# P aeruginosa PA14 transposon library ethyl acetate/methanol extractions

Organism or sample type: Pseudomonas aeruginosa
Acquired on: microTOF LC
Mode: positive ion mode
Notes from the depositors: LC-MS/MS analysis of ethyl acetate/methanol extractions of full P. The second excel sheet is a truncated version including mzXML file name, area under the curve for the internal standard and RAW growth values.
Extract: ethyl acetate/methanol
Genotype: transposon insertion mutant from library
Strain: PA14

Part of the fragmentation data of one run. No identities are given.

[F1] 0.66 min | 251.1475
strong (>30%): 110.072 195.111 234.954
medium (5-30%): 167.115 178.132 180.945 188.972 196.064 213.929 216.940

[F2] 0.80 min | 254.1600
strong (>30%): 167.118 195.111
medium (5-30%): 98.060 125.070 168.117 194.124 196.114 234.951 254.162
weak (<5%): 99.068

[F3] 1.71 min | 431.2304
strong (>30%): 217.116
medium (5-30%): 117.075 185.092 187.146 197.119 324.004 333.147 344.216 369.204 390.092

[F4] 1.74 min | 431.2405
strong (>30%): 217.119
medium (5-30%): 86.095 120.066 124.115 218.114 235.087 244.134 300.159 332.147 407.221

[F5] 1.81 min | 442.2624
strong (>30%): 230.113
medium (5-30%): 70.071 86.097 173.126 184.108 213.087 215.136 231.109 244.130 245.118

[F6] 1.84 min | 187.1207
strong (>30%): 187.120
medium (5-30%): 118.070 143.079 144.072 145.077 146.065 170.097 172.116
weak (<5%): 91.053 171.091

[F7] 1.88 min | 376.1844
strong (>30%): 229.152 239.140 312.195
medium (5-30%): 125.074 135.091 153.102 171.081 181.096 230.160 294.181

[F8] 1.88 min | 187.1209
strong (>30%): 187.123
medium (5-30%): 117.058 118.067 143.066 144.071 145.077 155.071 159.085 170.092 171.086

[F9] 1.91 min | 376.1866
strong (>30%): 153.104 229.152 239.137 294.178 312.190 313.190
medium (5-30%): 125.068 266.147 295.166 341.153

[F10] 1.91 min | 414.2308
strong (>30%): 147.078 244.129
medium (5-30%): 70.066 116.076 143.116 213.124 241.156 245.131 271.104 361.129

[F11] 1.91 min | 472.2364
strong (>30%): 180.109 181.098 183.111 208.106 209.093 229.120 355.158
medium (5-30%): 199.108 227.097 454.234

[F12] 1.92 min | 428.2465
strong (>30%): 147.077 244.127
medium (5-30%): 157.132 197.131 211.133 227.106 233.068 245.125 267.141 314.169

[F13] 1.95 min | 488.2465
strong (>30%): 147.075 217.132 244.125 341.179
medium (5-30%): 120.077 200.101 227.116 229.150 342.186 373.183

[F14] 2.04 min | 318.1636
strong (>30%): 130.065 300.169 301.169
medium (5-30%): 84.082 153.107 163.088 205.072 217.129 228.115 254.134

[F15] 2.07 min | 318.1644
strong (>30%): 227.121 244.167 300.170
medium (5-30%): 70.064 120.080 125.070 153.102 181.099 203.124 301.171

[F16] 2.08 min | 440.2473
strong (>30%): 196.064 212.101 327.166
medium (5-30%): 171.072 184.107 195.079 211.143 213.091 229.153 308.156

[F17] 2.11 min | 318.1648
strong (>30%): 181.099 300.170
medium (5-30%): 147.111 153.104 154.106 160.076 217.132 227.118 244.164 301.175

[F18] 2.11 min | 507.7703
strong (>30%): 217.117 237.116 266.126 314.171 363.175 474.207
medium (5-30%): 110.072 155.093 191.081 235.117

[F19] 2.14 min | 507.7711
strong (>30%): 217.118 314.171 474.211
medium (5-30%): 110.071 191.083 266.125 345.168 346.153 363.177 473.223

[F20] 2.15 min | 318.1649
strong (>30%): 70.069 84.082 129.100 147.111 153.094 227.121 244.165 300.168 301.176
medium (5-30%): 130.063

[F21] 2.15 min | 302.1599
strong (>30%): 136.077 169.132 233.131
medium (5-30%): 70.065 107.051 119.051 197.125 227.105 234.123 244.127

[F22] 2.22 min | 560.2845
strong (>30%): 203.103 217.118 231.097 245.116
medium (5-30%): 86.099 141.096 170.103 246.117 309.092 427.179

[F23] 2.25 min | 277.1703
strong (>30%): 70.065 86.095 169.136 183.148 197.125 211.147 244.130
medium (5-30%): 84.048 130.049 212.149

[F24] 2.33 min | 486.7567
strong (>30%): 120.082 217.134 244.130 245.119 341.181
medium (5-30%): 98.061 147.077 183.151 211.141 218.133

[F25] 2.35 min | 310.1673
strong (>30%): 120.081 147.113 217.130 244.166
medium (5-30%): 70.065 84.081 104.053 130.089 226.155 300.167

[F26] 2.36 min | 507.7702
strong (>30%): 217.119 266.121 314.167 363.180
medium (5-30%): 191.081 218.131 235.121 237.120 346.151 474.216

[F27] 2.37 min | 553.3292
strong (>30%): 211.144 229.154 244.127
medium (5-30%): 183.148 212.103 230.116 245.116 309.143 326.193 440.247

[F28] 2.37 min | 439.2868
strong (>30%): 183.148 211.146 213.123 217.113 229.153 326.206
medium (5-30%): 167.124 195.075 200.137 215.133

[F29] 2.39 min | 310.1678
strong (>30%): 70.065 147.113 217.133 244.165
medium (5-30%): 84.085 104.054 120.081 130.088 226.156 245.165

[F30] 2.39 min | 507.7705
strong (>30%): 181.094 217.117 237.115 266.125 314.170 346.155 474.212
medium (5-30%): 110.073 155.093 246.118
